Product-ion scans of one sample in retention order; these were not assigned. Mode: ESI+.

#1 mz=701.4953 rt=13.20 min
strong (>30%): 184.0728 633.5059 634.5118
medium (5-30%): 383.3153 405.2971 411.3476 412.3488 433.3210 439.3774 467.4137 601.5236 602.5220 635.5145
weak (<5%): 384.3159 461.3593

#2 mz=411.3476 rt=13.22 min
strong (>30%): 86.0972 95.0864 96.0906 109.1002 124.9987 144.9974 155.1391 156.9925 163.0141 172.9908 174.9926 176.9836 183.1760 184.0739 187.0059 189.0066 191.0036 196.9863 203.0195 205.0162
medium (5-30%): 166.9969

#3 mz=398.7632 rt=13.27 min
strong (>30%): 337.2048
medium (5-30%): 115.9633 116.9684 117.9596 124.9999 133.9726 149.9821 151.9826 163.0180 177.9828 181.0282 184.0726 188.9242 216.9807 243.9337 247.9302 264.2712 313.2051 319.1945 331.2179 332.2262 338.2068 355.2180 373.9675 393.9694
weak (<5%): 189.0019 198.9712 289.9374

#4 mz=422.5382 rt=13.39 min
strong (>30%): 131.0007 149.0103
medium (5-30%): 112.9880 167.0308

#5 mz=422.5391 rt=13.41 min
strong (>30%): 130.9989 149.0119 167.0222
medium (5-30%): 327.4926 376.5190

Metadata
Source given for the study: food metagenome
Instrument: maXis
Extract: ethanol-water (9:1)
Method: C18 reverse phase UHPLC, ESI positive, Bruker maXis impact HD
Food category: beverage_nonalcoholic
Setting: liquid
Material: beverage
Title: GFOP - Food - Beverage - Data set 1
Keywords: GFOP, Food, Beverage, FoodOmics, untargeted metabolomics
